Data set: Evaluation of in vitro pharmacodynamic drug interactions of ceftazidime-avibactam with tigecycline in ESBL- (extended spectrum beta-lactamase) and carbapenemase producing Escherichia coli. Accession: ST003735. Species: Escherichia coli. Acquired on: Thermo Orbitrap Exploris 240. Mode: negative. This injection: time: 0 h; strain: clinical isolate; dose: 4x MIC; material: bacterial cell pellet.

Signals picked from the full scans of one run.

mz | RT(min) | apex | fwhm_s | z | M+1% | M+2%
125.9004 | 1.59 | 1.9e6 | 3 | - | - | -
672.4548 | 1.59 | 1.7e6 | 4 | 2 | 79 | -
634.4453 | 1.59 | 1.6e6 | 3 | 1 | 39 | -
181.0179 | 1.59 | 1.4e6 | 2 | - | - | -
230.9827 | 1.59 | 1.3e6 | 3 | - | - | -
728.5240 | 1.59 | 1.2e6 | 22 | 1 | 47 | -
459.2062 | 1.59 | 1.1e6 | 2 | - | - | -
659.4475 | 1.59 | 9.6e5 | 6 | 2 | 87 | -
125.8993 | 1.59 | 9.1e5 | 3 | - | - | -
206.9600 | 1.59 | 9.1e5 | 3 | - | - | -
685.4628 | 1.59 | 8.9e5 | 4 | 2 | 78 | -
216.9945 | 1.59 | 8.0e5 | 2 | - | - | -
227.1291 | 1.59 | 7.3e5 | 3 | - | - | -
377.1645 | 1.59 | 6.4e5 | 2 | - | - | -
101.0245 | 1.59 | 6.4e5 | 4 | - | - | -
658.4412 | 1.59 | 5.9e5 | 3 | - | - | -
79.6146 | 1.59 | 5.7e5 | 3 | - | - | -
704.4872 | 1.59 | 5.5e5 | 2 | 1 | 40 | -
127.8975 | 1.59 | 5.0e5 | 3 | - | - | -
676.4925 | 1.59 | 4.8e5 | 22 | 1 | 51 | -
208.9582 | 1.59 | 4.7e5 | 3 | - | - | -
257.1396 | 1.59 | 4.6e5 | 3 | - | - | -
76.6114 | 1.59 | 4.5e5 | 3 | - | - | -
201.1498 | 1.59 | 4.4e5 | 3 | - | - | -
273.1345 | 1.59 | 4.3e5 | 3 | - | - | -
712.4914 | 1.59 | 4.2e5 | 3 | - | - | -
229.1446 | 1.59 | 4.1e5 | 3 | - | - | -
79.3906 | 1.59 | 4.0e5 | 3 | - | - | -
523.2679 | 1.59 | 3.8e5 | 2 | - | - | -
732.5182 | 1.59 | 3.8e5 | 2 | - | - | -
211.1342 | 1.59 | 3.5e5 | 5 | - | - | -
199.9529 | 1.59 | 3.5e5 | 3 | - | - | -
127.0767 | 1.59 | 3.2e5 | 3 | - | - | -
740.5236 | 1.59 | 3.0e5 | 3 | 1 | 47 | -
215.1291 | 1.59 | 2.8e5 | 3 | - | - | -
499.2372 | 1.59 | 2.8e5 | 2 | - | - | -
213.1498 | 1.59 | 2.7e5 | 7 | - | - | -
237.1132 | 1.59 | 2.7e5 | 3 | - | - | -
211.0977 | 1.59 | 2.6e5 | 2 | - | - | -
130.0592 | 1.59 | 2.6e5 | 3 | - | - | -
568.3642 | 1.59 | 2.5e5 | 4 | - | - | -
325.1661 | 1.59 | 2.2e5 | 3 | - | - | -
245.1397 | 1.59 | 2.2e5 | 5 | - | - | -
241.0307 | 1.59 | 2.2e5 | 2 | - | - | -
183.1392 | 1.59 | 2.0e5 | 3 | - | - | -
75.0088 | 1.59 | 1.9e5 | 4 | - | - | -
243.1239 | 1.59 | 1.9e5 | 3 | - | - | -
646.9410 | 1.59 | 1.6e5 | 14 | - | - | -
136.8630 | 1.59 | 1.5e5 | 2 | - | - | -
225.1499 | 1.59 | 1.5e5 | 5 | - | - | -
329.2339 | 1.59 | 1.5e5 | 3 | - | - | -
680.4528 | 1.59 | 1.4e5 | 3 | - | - | -
201.9511 | 1.59 | 1.3e5 | 2 | - | - | -
303.7658 | 1.60 | 2.1e6 | 2 | - | - | -
177.0923 | 1.60 | 1.7e6 | 2 | - | - | -
203.8692 | 1.60 | 1.6e6 | 2 | - | - | -
149.9449 | 1.60 | 1.5e6 | 3 | - | - | -
301.7677 | 1.60 | 1.5e6 | 2 | - | - | -
228.1607 | 1.60 | 1.4e6 | 3 | - | - | -
163.0403 | 1.60 | 1.3e6 | 2 | - | - | -
216.8305 | 1.60 | 1.3e6 | 3 | - | - | -
173.1185 | 1.60 | 1.2e6 | 3 | - | - | -
187.1342 | 1.60 | 1.2e6 | 2 | - | - | -
247.8432 | 1.60 | 1.2e6 | 2 | - | - | -
85.0296 | 1.60 | 1.2e6 | 3 | - | - | -
205.8673 | 1.60 | 1.2e6 | 2 | - | - | -
305.7636 | 1.60 | 1.2e6 | 3 | - | - | -
169.0985 | 1.60 | 1.1e6 | 2 | - | - | -
245.8451 | 1.60 | 1.0e6 | 2 | - | - | -
271.8879 | 1.60 | 1.0e6 | 2 | - | - | -
269.8896 | 1.60 | 9.9e5 | 2 | - | - | -
200.0931 | 1.60 | 9.6e5 | 3 | - | - | -
103.9568 | 1.60 | 9.1e5 | 2 | - | - | -
183.1029 | 1.60 | 8.5e5 | 2 | - | - | -
266.0745 | 1.60 | 7.8e5 | 3 | - | - | -
327.8105 | 1.60 | 7.6e5 | 2 | - | - | -
157.0872 | 1.60 | 7.3e5 | 3 | - | - | -
194.9740 | 1.60 | 7.1e5 | 4 | - | - | -
199.1091 | 1.60 | 6.4e5 | 2 | - | - | -
169.0872 | 1.60 | 6.4e5 | 3 | - | - | -
259.1090 | 1.60 | 6.3e5 | 2 | - | - | -
392.6990 | 1.60 | 6.1e5 | 2 | - | - | -
163.0767 | 1.60 | 6.0e5 | 4 | - | - | -
492.2736 | 1.60 | 5.9e5 | 2 | - | - | -
240.8758 | 1.60 | 5.8e5 | 2 | - | - | -
251.0594 | 1.60 | 5.5e5 | 2 | - | - | -
632.4294 | 1.60 | 5.3e5 | 3 | 1 | 46 | -
334.7781 | 1.60 | 5.0e5 | 2 | - | - | -
105.9550 | 1.60 | 4.9e5 | 2 | - | - | -
249.8408 | 1.60 | 4.7e5 | 2 | - | - | -
213.1135 | 1.60 | 4.6e5 | 2 | - | - | -
356.1040 | 1.60 | 4.3e5 | 2 | - | - | -
207.0124 | 1.60 | 4.0e5 | 4 | - | - | -
159.1029 | 1.60 | 4.0e5 | 2 | - | - | -
520.3047 | 1.60 | 4.0e5 | 3 | - | - | -
199.0978 | 1.60 | 3.9e5 | 2 | - | - | -
730.5040 | 1.60 | 3.9e5 | 4 | - | - | -
307.7616 | 1.60 | 3.3e5 | 2 | - | - | -
275.1404 | 1.60 | 3.1e5 | 3 | - | - | -
205.0872 | 1.60 | 2.9e5 | 2 | - | - | -
196.9721 | 1.60 | 2.8e5 | 3 | - | - | -
201.1134 | 1.60 | 2.2e5 | 3 | - | - | -
267.0908 | 1.60 | 2.2e5 | 3 | - | - | -
187.0978 | 1.60 | 2.2e5 | 5 | - | - | -
134.0474 | 1.60 | 2.1e5 | 5 | - | - | -
758.5335 | 1.60 | 2.0e5 | 4 | - | - | -
143.0716 | 1.60 | 2.0e5 | 7 | - | - | -
217.1448 | 1.60 | 1.8e5 | 2 | - | - | -
676.4553 | 1.60 | 1.7e5 | 2 | - | - | -
710.4755 | 1.60 | 1.6e5 | 3 | - | - | -
156.9125 | 1.60 | 1.5e5 | 2 | - | - | -
239.9703 | 1.60 | 1.3e5 | 4 | - | - | -
101.0609 | 1.61 | 1.7e6 | 23 | - | - | -
405.6603 | 1.61 | 1.3e6 | 2 | - | - | -
399.6666 | 1.61 | 1.1e6 | 2 | - | - | -
227.7938 | 1.61 | 7.4e5 | 3 | - | - | -
180.9570 | 1.61 | 5.7e5 | 2 | - | - | -
325.1199 | 1.61 | 5.3e5 | 2 | - | - | -
464.2788 | 1.61 | 5.1e5 | 4 | - | - | -
318.7246 | 1.61 | 4.6e5 | 2 | - | - | -
233.0935 | 1.61 | 4.2e5 | 3 | - | - | -
294.8704 | 1.61 | 4.1e5 | 3 | - | - | -
494.2894 | 1.61 | 3.4e5 | 3 | - | - | -
480.3102 | 1.61 | 2.0e5 | 3 | - | - | -
171.9581 | 1.61 | 1.5e5 | 3 | - | - | -
87.0452 | 1.62 | 5.5e5 | 13 | - | - | -
214.1451 | 1.62 | 3.7e5 | 3 | - | - | -
476.2788 | 1.62 | 1.2e5 | 4 | - | - | -
153.0671 | 1.63 | 1.0e5 | 3 | - | - | -
584.2727 | 1.63 | 9.9e4 | 7 | - | - | -
83.0252 | 1.64 | 1.6e6 | 3 | - | - | -
109.0409 | 1.64 | 7.5e5 | 3 | - | - | -
91.0303 | 1.64 | 6.8e5 | 3 | - | - | -
424.2478 | 1.64 | 4.8e5 | 7 | 1 | 24 | -
132.0569 | 1.64 | 4.7e5 | 3 | - | - | -
124.0518 | 1.64 | 4.2e5 | 3 | - | - | -
107.0445 | 1.64 | 3.9e5 | 3 | - | - | -
118.0412 | 1.64 | 2.7e5 | 3 | - | - | -
186.0788 | 1.64 | 2.1e5 | 2 | - | - | -
123.0566 | 1.64 | 1.9e5 | 3 | - | - | -
148.0518 | 1.64 | 1.7e5 | 2 | - | - | -
134.0362 | 1.64 | 1.7e5 | 2 | - | - | -
150.0674 | 1.64 | 1.6e5 | 2 | - | - | -
97.0409 | 1.64 | 1.6e5 | 3 | - | - | -
121.0521 | 1.64 | 1.4e5 | 2 | - | - | -
136.0518 | 1.64 | 1.2e5 | 3 | - | - | -
107.0252 | 1.64 | 1.0e5 | 2 | - | - | -
199.0073 | 1.64 | 7.9e4 | 3 | - | - | -
319.1303 | 1.64 | 7.6e4 | 4 | - | - | -
175.0628 | 1.64 | 7.4e4 | 3 | - | - | -
163.9085 | 1.65 | 1.1e5 | 4 | - | - | -
285.1126 | 1.65 | 1.1e5 | 2 | - | - | -
196.9946 | 1.65 | 8.3e4 | 7 | - | - | -
137.0246 | 1.65 | 7.5e4 | 4 | - | - | -
412.3188 | 1.66 | 8.6e4 | 4 | - | - | -
714.0418 | 1.66 | 7.4e4 | 4 | - | - | -
61.9884 | 1.67 | 2.1e6 | 5 | - | - | -
141.0171 | 1.67 | 7.3e5 | 9 | - | - | -
186.1138 | 1.67 | 2.5e5 | 9 | - | - | -
93.0347 | 1.67 | 2.0e5 | 6 | - | - | -
196.0713 | 1.67 | 1.1e5 | 4 | - | - | -
415.3073 | 1.67 | 1.1e5 | 44 | - | - | -
134.8948 | 1.68 | 4.1e5 | 35 | - | - | -
149.0610 | 1.69 | 9.5e4 | 6 | - | - | -
163.0403 | 1.70 | 1.4e6 | 5 | 1 | 8 | -
91.0554 | 1.70 | 3.0e5 | 5 | - | - | -
112.0171 | 1.71 | 5.9e5 | 3 | - | - | -
245.0294 | 1.71 | 4.5e5 | 3 | - | - | -
261.0034 | 1.71 | 2.7e5 | 3 | - | - | -
133.9919 | 1.71 | 2.0e5 | 4 | - | - | -
136.8919 | 1.71 | 1.4e5 | 25 | - | - | -
193.0233 | 1.71 | 1.3e5 | 3 | - | - | -
160.9357 | 1.71 | 1.0e5 | 35 | - | - | -
721.5025 | 1.71 | 7.6e4 | 4 | - | - | -
134.8663 | 1.72 | 3.9e5 | 84 | - | - | -
208.9187 | 1.72 | 2.4e5 | 4 | - | - | -
210.9165 | 1.72 | 1.3e5 | 4 | - | - | -
358.2970 | 1.72 | 1.0e5 | 19 | - | - | -
138.8603 | 1.72 | 7.6e4 | 43 | - | - | -
153.0229 | 1.72 | 7.6e4 | 3 | - | - | -
85.9997 | 1.73 | 9.0e4 | 65 | - | - | -
396.2165 | 1.73 | 7.7e4 | 8 | - | - | -
106.0412 | 1.74 | 1.5e6 | 4 | - | - | -
173.8293 | 1.74 | 1.1e5 | 54 | - | - | -
285.1459 | 1.75 | 1.3e5 | 7 | - | - | -
163.0841 | 1.75 | 8.0e4 | 4 | - | - | -
61.0182 | 1.76 | 2.2e6 | 2 | - | - | -
180.0339 | 1.76 | 2.6e5 | 4 | - | - | -
76.5000 | 1.76 | 1.7e5 | 13 | - | - | -
141.0171 | 1.77 | 9.4e5 | 2 | - | - | -
171.0680 | 1.77 | 1.1e5 | 4 | - | - | -
179.0384 | 1.78 | 1.4e5 | 26 | - | - | -
145.0872 | 1.78 | 8.6e4 | 19 | - | - | -
163.0767 | 1.78 | 7.9e4 | 4 | - | - | -
61.9884 | 1.79 | 2.2e6 | 4 | - | - | -
155.8744 | 1.79 | 3.5e5 | 4 | - | - | -
157.8726 | 1.79 | 1.5e5 | 4 | - | - | -
315.0950 | 1.79 | 9.4e4 | 5 | - | - | -
179.9189 | 1.79 | 8.7e4 | 3 | - | - | -
181.0179 | 1.82 | 1.0e5 | 4 | - | - | -
167.8369 | 1.83 | 7.8e5 | 4 | - | - | -
233.1046 | 1.83 | 2.2e5 | 5 | 1 | 13 | -
271.1666 | 1.85 | 2.3e5 | 8 | 1 | 13 | -
136.8634 | 1.86 | 4.1e5 | 14 | - | - | -
166.0512 | 1.86 | 1.9e5 | 8 | - | - | -
225.1862 | 1.86 | 7.2e4 | 50 | - | - | -
281.2488 | 1.87 | 2.1e6 | 340 | - | - | -
132.8680 | 1.87 | 1.6e6 | 26 | - | - | -
134.8651 | 1.87 | 7.9e5 | 76 | - | - | -
171.0124 | 1.87 | 2.8e5 | 4 | - | - | -
267.0923 | 1.87 | 1.1e5 | 6 | - | - | -
268.2365 | 1.88 | 2.0e5 | 85 | - | - | -
203.0352 | 1.89 | 1.2e6 | 4 | 1 | 11 | -
202.0271 | 1.89 | 2.0e5 | 4 | - | - | -
106.0412 | 1.90 | 1.0e6 | 4 | 1 | 5 | -
282.2521 | 1.91 | 3.8e5 | 148 | 1 | 11 | -
214.1451 | 1.91 | 2.1e5 | 8 | 1 | 15 | -
267.2332 | 1.92 | 1.0e6 | 93 | - | - | -
61.0182 | 1.93 | 2.2e6 | 3 | - | - | -
405.2362 | 1.94 | 2.4e5 | 8 | 1 | 17 | -
342.2403 | 1.95 | 6.3e5 | 7 | 1 | 18 | -
378.2172 | 1.95 | 3.6e5 | 8 | 1 | 19 | 31
329.1529 | 1.95 | 1.3e5 | 84 | 1 | 23 | -
141.0171 | 1.96 | 1.1e6 | 22 | - | - | -
136.8634 | 1.96 | 3.1e5 | 9 | - | - | -
208.9348 | 1.96 | 1.5e5 | 57 | - | - | -
257.2402 | 1.96 | 7.5e4 | 47 | - | - | -
255.2247 | 1.97 | 8.5e4 | 8 | - | - | -
106.0412 | 1.98 | 7.7e5 | 2 | 1 | 11 | -
169.8339 | 1.99 | 8.0e5 | 62 | - | - | -
171.8320 | 1.99 | 3.4e5 | 57 | - | - | -
147.0123 | 1.99 | 1.4e5 | 6 | - | - | -
109.0409 | 2.00 | 2.1e5 | 3 | - | - | -
107.0365 | 2.00 | 1.3e5 | 3 | - | - | -
132.0569 | 2.00 | 1.2e5 | 3 | - | - | -
124.0518 | 2.00 | 1.1e5 | 3 | - | - | -
145.0522 | 2.00 | 1.0e5 | 3 | - | - | -
232.9249 | 2.00 | 9.1e4 | 59 | - | - | -
130.0412 | 2.00 | 7.7e4 | 3 | - | - | -
203.9397 | 2.00 | 7.3e4 | 4 | - | - | -
61.0182 | 2.02 | 2.1e6 | 2 | - | - | -
180.9238 | 2.04 | 1.8e5 | 52 | - | - | -
320.0738 | 2.07 | 1.0e5 | 5 | - | - | -
293.0549 | 2.08 | 1.0e5 | 6 | - | - | -
136.8634 | 2.12 | 3.4e5 | 7 | - | - | -
106.0412 | 2.13 | 1.2e6 | 2 | - | - | -
143.0716 | 2.13 | 1.5e5 | 11 | - | - | -
132.0569 | 2.13 | 8.7e4 | 4 | - | - | -
390.1810 | 2.15 | 2.6e5 | 6 | 1 | 14 | 31
354.2041 | 2.15 | 2.3e5 | 6 | - | - | -
686.9726 | 2.15 | 1.3e5 | 98 | - | - | -
61.0181 | 2.16 | 2.1e6 | 4 | - | - | -
124.9916 | 2.16 | 4.1e5 | 4 | - | - | -
417.1999 | 2.17 | 2.6e5 | 7 | 1 | 16 | -
248.0803 | 2.17 | 7.8e4 | 11 | 2 | 31 | -
167.8371 | 2.20 | 6.2e5 | 3 | - | - | -
115.0402 | 2.20 | 4.6e5 | 5 | - | - | -
165.0229 | 2.20 | 1.7e5 | 7 | - | - | -
673.9648 | 2.20 | 1.2e5 | 68 | - | - | -
61.0182 | 2.21 | 2.2e6 | 7 | - | - | -
179.0384 | 2.21 | 1.3e5 | 18 | - | - | -
126.9531 | 2.24 | 4.4e5 | 4 | - | - | -
115.0402 | 2.25 | 9.7e5 | 4 | 1 | 5 | -
136.8634 | 2.25 | 2.7e5 | 6 | - | - | -
141.0171 | 2.26 | 1.0e6 | 6 | - | - | -
134.0474 | 2.28 | 1.4e6 | 4 | 1 | 6 | -
106.0412 | 2.28 | 1.1e6 | 3 | 1 | 7 | -
231.9459 | 2.30 | 2.3e5 | 8 | 1 | 9 | 58
197.0431 | 2.31 | 1.9e5 | 8 | - | - | -
134.0474 | 2.33 | 1.7e6 | 6 | 1 | 5 | -
233.1047 | 2.34 | 9.9e4 | 7 | - | - | -
131.0716 | 2.36 | 2.8e5 | 22 | 1 | 8 | -
243.1716 | 2.36 | 2.4e5 | 12 | 1 | 17 | -
136.8634 | 2.37 | 2.8e5 | 16 | - | - | -
167.8370 | 2.39 | 6.0e5 | 16 | - | - | -
65.0146 | 2.40 | 7.5e5 | 9 | - | - | -
92.0256 | 2.40 | 1.0e5 | 3 | - | - | -
106.0412 | 2.41 | 2.2e6 | 2 | 1 | 5 | -
109.0409 | 2.41 | 1.9e5 | 3 | - | - | -
124.0518 | 2.41 | 1.2e5 | 3 | - | - | -
435.1563 | 2.41 | 1.2e5 | 7 | 1 | 19 | -
408.1374 | 2.41 | 1.1e5 | 8 | 1 | 17 | 41
132.0569 | 2.41 | 1.1e5 | 4 | - | - | -
107.0365 | 2.41 | 1.1e5 | 4 | - | - | -
130.0413 | 2.41 | 9.7e4 | 4 | - | - | -
145.0523 | 2.41 | 9.6e4 | 4 | - | - | -
329.0856 | 2.42 | 8.0e5 | 8 | - | - | -
372.1606 | 2.42 | 1.5e5 | 7 | 1 | 18 | -
309.1706 | 2.42 | 1.3e5 | 12 | - | - | -
61.0182 | 2.43 | 2.1e6 | 2 | - | - | -
106.0413 | 2.43 | 1.5e6 | 4 | 1 | 8 | -
266.0897 | 2.43 | 5.9e5 | 7 | 1 | 10 | -
312.0954 | 2.43 | 2.0e5 | 8 | 1 | 20 | -
326.1111 | 2.44 | 1.7e6 | 7 | 1 | 12 | 2
111.0202 | 2.44 | 3.6e5 | 49 | - | - | -
73.0296 | 2.45 | 1.1e6 | 24 | - | - | -
82.9543 | 2.46 | 1.7e5 | 5 | - | - | -
194.8559 | 2.48 | 8.1e4 | 58 | - | - | -
171.0679 | 2.50 | 1.0e5 | 3 | - | - | -
203.9398 | 2.50 | 9.1e4 | 3 | - | - | -
157.0524 | 2.50 | 8.0e4 | 3 | - | - | -
135.0314 | 2.51 | 7.9e5 | 13 | - | - | -
374.1729 | 2.52 | 2.0e5 | 6 | - | - | -
410.1496 | 2.53 | 1.4e5 | 7 | 1 | 20 | 36
133.9919 | 2.54 | 1.1e6 | 6 | 1 | 4 | 4
141.0171 | 2.54 | 1.0e6 | 11 | - | - | -
437.1686 | 2.54 | 1.1e5 | 8 | 1 | 22 | -
135.0314 | 2.55 | 7.8e5 | 2 | - | - | -
179.0384 | 2.55 | 1.2e5 | 50 | - | - | -
156.9911 | 2.56 | 3.3e5 | 54 | - | - | -
673.4629 | 2.59 | 1.4e5 | 116 | - | - | -
264.0298 | 2.60 | 4.9e5 | 6 | 1 | 8 | 4
167.8369 | 2.62 | 5.5e5 | 6 | - | - | -
73.0296 | 2.63 | 1.1e6 | 8 | - | - | -
106.0412 | 2.63 | 1.1e6 | 3 | - | - | -
136.8634 | 2.63 | 2.3e5 | 4 | - | - | -
94.9951 | 2.63 | 1.9e5 | 8 | - | - | -
700.9883 | 2.63 | 1.3e5 | 145 | - | - | -
168.8365 | 2.64 | 7.4e4 | 18 | - | - | -
170.8335 | 2.65 | 1.2e5 | 44 | - | - | -
146.9662 | 2.66 | 4.5e5 | 36 | - | - | -
141.0171 | 2.67 | 1.1e6 | 6 | - | - | -
136.8633 | 2.67 | 2.5e5 | 5 | - | - | -
202.1087 | 2.68 | 1.2e5 | 9 | - | - | -
185.0821 | 2.68 | 8.3e4 | 15 | - | - | -
61.0182 | 2.69 | 2.1e6 | 4 | - | - | -
224.8037 | 2.69 | 1.0e5 | 5 | - | - | -
73.0296 | 2.72 | 1.1e6 | 14 | - | - | -
378.1622 | 2.73 | 3.0e5 | 11 | - | - | -
118.0412 | 2.74 | 7.8e4 | 6 | - | - | -
65.0146 | 2.75 | 5.4e5 | 5 | - | - | -
109.0409 | 2.75 | 3.0e5 | 2 | - | - | -
107.0365 | 2.75 | 2.4e5 | 4 | - | - | -
107.0446 | 2.75 | 1.6e5 | 5 | - | - | -
132.0569 | 2.75 | 1.5e5 | 3 | - | - | -
124.0518 | 2.75 | 1.4e5 | 2 | - | - | -
133.0522 | 2.75 | 1.3e5 | 5 | - | - | -
92.0255 | 2.75 | 1.3e5 | 2 | - | - | -
130.0412 | 2.75 | 1.1e5 | 5 | - | - | -
120.0569 | 2.75 | 1.1e5 | 2 | - | - | -
171.0679 | 2.75 | 1.1e5 | 5 | - | - | -
131.0365 | 2.75 | 8.7e4 | 5 | - | - | -
157.0523 | 2.75 | 7.6e4 | 4 | - | - | -
65.9986 | 2.75 | 7.5e4 | 2 | - | - | -
82.0299 | 2.75 | 7.4e4 | 2 | - | - | -
376.1652 | 2.76 | 1.0e6 | 11 | 1 | 17 | -
340.1882 | 2.77 | 1.6e6 | 11 | 1 | 16 | -
403.1841 | 2.77 | 1.2e6 | 11 | 1 | 16 | 3
134.8948 | 2.77 | 4.5e5 | 41 | - | - | -
136.8633 | 2.77 | 2.4e5 | 5 | - | - | -
217.0345 | 2.77 | 1.3e5 | 11 | - | - | -
674.4664 | 2.77 | 7.2e4 | 23 | - | - | -
121.0297 | 2.78 | 8.8e5 | 7 | 1 | 8 | -
379.1015 | 2.78 | 2.9e5 | 7 | 1 | 17 | -
173.0051 | 2.78 | 9.7e4 | 11 | - | - | -
65.0146 | 2.79 | 3.3e5 | 5 | - | - | -
309.0259 | 2.79 | 2.7e5 | 8 | 1 | 11 | 8
192.9900 | 2.79 | 9.6e4 | 11 | - | - | -
61.0182 | 2.80 | 2.2e6 | 2 | - | - | -
293.0519 | 2.80 | 4.4e5 | 9 | 1 | 13 | -
220.0090 | 2.80 | 2.2e5 | 11 | - | - | -
136.0284 | 2.80 | 1.6e5 | 10 | - | - | -
171.0081 | 2.81 | 2.2e5 | 11 | 1 | 7 | -
232.9298 | 2.81 | 1.1e5 | 9 | - | - | -
115.0038 | 2.82 | 2.0e5 | 14 | - | - | -
234.9567 | 2.82 | 8.9e4 | 10 | - | - | -
61.0183 | 2.85 | 2.2e6 | 4 | - | - | -
136.8633 | 2.86 | 2.4e5 | 4 | - | - | -
61.0182 | 2.87 | 2.2e6 | 5 | - | - | -
314.2088 | 2.87 | 2.7e5 | 9 | 1 | 19 | -
377.2048 | 2.87 | 1.2e5 | 9 | 1 | 23 | -
146.9661 | 2.88 | 5.6e5 | 13 | - | - | -
169.8337 | 2.89 | 2.9e5 | 3 | - | - | -
136.8634 | 2.89 | 2.4e5 | 4 | - | - | -
350.1858 | 2.89 | 9.5e4 | 8 | - | - | -
129.0195 | 2.89 | 8.1e4 | 17 | - | - | -
110.9759 | 2.91 | 3.7e5 | 6 | - | - | -
73.0296 | 2.93 | 9.7e5 | 3 | - | - | -
61.0181 | 2.94 | 2.2e6 | 5 | - | - | -
172.9581 | 2.95 | 1.2e5 | 83 | - | - | -
190.0373 | 2.95 | 8.0e4 | 18 | - | - | -
167.8369 | 2.96 | 5.9e5 | 9 | - | - | -
172.8302 | 2.96 | 7.7e4 | 14 | - | - | -
273.1458 | 2.97 | 1.2e5 | 9 | - | - | -
194.9061 | 2.98 | 2.3e5 | 17 | - | - | -
171.8320 | 2.98 | 2.2e5 | 15 | - | - | -
173.8293 | 2.98 | 8.5e4 | 15 | - | - | -
172.0982 | 2.99 | 1.2e5 | 9 | - | - | -
236.9531 | 2.99 | 8.6e4 | 18 | - | - | -
170.8335 | 3.00 | 1.6e5 | 14 | - | - | -
168.8365 | 3.00 | 1.1e5 | 13 | - | - | -
232.9249 | 3.00 | 9.0e4 | 16 | - | - | -
61.0182 | 3.01 | 2.2e6 | 8 | - | - | -
141.0171 | 3.01 | 1.1e6 | 31 | - | - | -
73.0296 | 3.02 | 9.3e5 | 13 | - | - | -
229.1560 | 3.02 | 5.6e5 | 11 | 1 | 12 | -
106.0412 | 3.03 | 1.4e6 | 3 | 1 | 5 | -
65.0146 | 3.03 | 3.4e5 | 13 | - | - | -
149.0280 | 3.03 | 1.2e5 | 17 | - | - | -
124.0518 | 3.03 | 9.3e4 | 3 | - | - | -
